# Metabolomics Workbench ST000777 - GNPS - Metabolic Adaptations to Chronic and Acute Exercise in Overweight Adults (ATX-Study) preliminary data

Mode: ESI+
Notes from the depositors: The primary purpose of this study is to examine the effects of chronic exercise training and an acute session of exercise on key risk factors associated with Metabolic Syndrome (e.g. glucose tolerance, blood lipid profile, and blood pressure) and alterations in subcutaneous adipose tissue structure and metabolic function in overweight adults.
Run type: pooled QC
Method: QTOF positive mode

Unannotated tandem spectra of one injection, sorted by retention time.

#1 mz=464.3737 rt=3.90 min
(74.098 27)
(88.113 8)
(429.091 2)
(447.098 4)
(447.119 8)
(447.384 4)
(464.370 100)

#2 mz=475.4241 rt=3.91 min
(123.118 3)
(251.038 5)
(295.202 5)
(336.288 4)
(355.207 4)
(363.176 10)
(393.309 9)
(402.326 11)
(402.345 9)
(415.261 2)
(415.275 6)
(419.227 6)
(419.250 2)
(433.327 5)
(457.332 4)
(475.429 100)

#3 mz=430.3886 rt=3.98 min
(88.115 5)
(102.131 12)
(174.149 4)
(297.282 18)
(311.285 9)
(377.334 10)
(413.190 3)
(430.390 100)

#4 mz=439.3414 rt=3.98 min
(57.072 4)
(88.111 14)
(315.308 17)
(361.310 33)
(421.326 15)
(439.346 100)

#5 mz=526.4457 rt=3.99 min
(88.114 56)
(526.445 100)

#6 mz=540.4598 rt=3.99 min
(88.114 5)
(102.128 100)
(225.065 7)
(540.453 74)

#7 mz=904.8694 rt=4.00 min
(769.294 7)
(809.321 6)
(885.366 20)
(886.365 8)
(887.373 100)
(888.375 26)
(904.867 7)

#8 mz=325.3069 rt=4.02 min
(59.061 7)
(88.115 100)
(143.151 32)
(163.147 35)
(220.976 40)
(224.176 14)
(241.214 28)
(242.111 28)

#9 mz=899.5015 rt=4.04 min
(890.375 13)
(891.369 100)
(891.409 26)
(892.402 5)
(894.419 5)

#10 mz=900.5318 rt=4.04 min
(601.518 7)
(883.344 54)
(885.367 100)
(886.360 13)
(891.367 32)
(892.348 9)
(892.378 22)
(892.402 26)
(893.378 24)

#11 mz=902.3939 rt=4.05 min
(649.209 5)
(689.239 6)
(767.285 13)
(807.317 10)
(885.362 100)
(886.364 7)
(902.390 11)

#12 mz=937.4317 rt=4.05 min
(807.316 5)
(885.364 100)
(885.413 5)
(886.362 13)
(886.418 5)
(902.379 25)
(928.863 6)
(937.440 13)

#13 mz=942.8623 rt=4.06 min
(552.413 4)
(885.350 18)
(885.379 18)
(886.373 7)
(904.341 100)
(904.843 19)
(908.364 5)
(934.347 4)
(942.866 69)

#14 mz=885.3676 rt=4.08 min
(119.086 1)
(571.162 2)
(611.194 1)
(649.209 5)
(689.241 7)
(729.272 2)
(767.287 15)
(807.318 12)
(882.537 1)
(885.363 100)

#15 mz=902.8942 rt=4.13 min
(767.287 9)
(807.318 7)
(885.365 100)
(886.368 48)

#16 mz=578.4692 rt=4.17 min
(100.111 12)
(153.052 4)
(165.092 5)
(265.183 4)
(279.195 8)
(293.214 8)
(296.970 5)
(321.245 10)
(391.318 6)
(414.276 7)
(419.349 20)
(419.374 4)
(461.362 22)
(474.230 4)
(474.256 15)
(479.376 100)
(509.214 7)
(518.234 26)
(518.297 15)
(518.347 4)
(518.380 9)
(527.216 6)
(543.257 12)
(561.395 6)

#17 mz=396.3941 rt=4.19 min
(59.062 44)
(88.113 14)
(88.121 4)
(95.087 8)
(100.113 3)
(102.124 18)
(102.130 8)
(137.054 7)
(185.154 8)
(200.146 36)
(208.096 12)
(241.119 9)
(338.204 16)
(338.348 21)
(379.309 5)
(396.399 100)

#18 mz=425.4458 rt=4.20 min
(59.065 20)
(88.114 100)
(89.118 5)
(102.132 5)
(239.148 10)
(240.149 13)
(326.287 7)
(327.290 7)
(338.219 7)
(338.335 10)
(365.314 5)
(407.253 14)
(408.351 7)
(425.443 65)

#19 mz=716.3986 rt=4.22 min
(119.085 25)
(285.168 13)
(337.107 6)
(395.213 4)
(431.221 19)
(487.278 5)
(497.201 5)
(539.285 10)
(563.267 8)
(563.295 8)
(565.302 42)
(616.186 10)
(617.174 59)
(656.153 7)
(656.238 7)
(672.141 4)
(699.287 4)
(699.368 100)
(716.404 93)

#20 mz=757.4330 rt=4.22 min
(59.064 1)
(413.256 4)
(661.144 3)
(697.183 2)
(697.281 14)
(697.354 5)
(713.275 4)
(757.430 100)

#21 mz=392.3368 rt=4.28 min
(149.023 100)
(150.027 51)
(167.034 12)
(168.038 6)
(280.163 7)

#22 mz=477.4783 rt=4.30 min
(59.065 1)
(81.072 1)
(84.084 3)
(86.100 3)
(87.098 2)
(88.114 1)
(100.115 1)
(102.130 4)
(123.117 4)
(311.131 1)
(313.119 1)
(338.303 1)
(357.017 1)
(373.139 2)
(376.212 1)
(394.187 4)
(394.246 1)
(404.354 5)
(404.385 9)
(417.256 5)
(421.238 1)
(421.266 1)
(459.396 1)
(460.285 2)
(460.318 5)
(460.440 5)
(460.456 3)
(477.478 100)

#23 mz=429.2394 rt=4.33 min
(88.116 2)
(248.966 1)
(272.160 11)
(290.884 3)
(368.969 6)
(429.241 100)

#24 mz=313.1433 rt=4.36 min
(91.055 59)
(149.024 100)
(184.101 5)
(205.087 31)

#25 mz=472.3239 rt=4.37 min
(89.063 2)
(121.082 4)
(133.086 1)
(165.091 13)
(209.112 8)
(233.194 6)
(249.134 3)
(277.215 1)
(315.182 17)
(343.179 11)
(352.129 3)
(412.254 3)
(414.273 9)
(427.304 9)
(472.328 100)

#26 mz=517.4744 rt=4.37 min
(123.116 2)
(132.140 1)
(278.218 1)
(378.339 2)
(444.385 15)
(517.472 100)

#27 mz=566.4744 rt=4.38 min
(88.113 43)
(131.087 6)
(133.103 13)
(146.105 9)
(157.102 5)
(183.118 3)
(191.139 8)
(203.138 5)
(209.133 8)
(210.136 8)
(283.203 13)
(284.205 3)
(310.223 10)
(362.265 18)
(427.293 35)
(428.285 4)
(474.350 12)
(548.389 39)
(566.473 100)

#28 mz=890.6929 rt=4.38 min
(263.230 6)
(307.263 56)
(425.310 5)
(575.411 100)
(855.643 21)
(855.662 16)
(873.659 76)
(873.713 5)
(890.696 98)

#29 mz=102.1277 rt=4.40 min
(57.073 1)
(58.069 1)
(60.048 31)
(60.084 21)
(74.098 1)
(102.130 100)

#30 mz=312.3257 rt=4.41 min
(57.073 3)
(59.060 1)
(73.030 6)
(88.113 2)
(89.061 3)
(102.088 2)
(121.068 2)
(133.085 3)
(165.094 2)
(177.110 3)
(183.101 22)
(221.121 4)
(239.151 11)
(267.142 9)
(295.137 6)
(295.188 6)
(295.225 6)
(312.326 100)
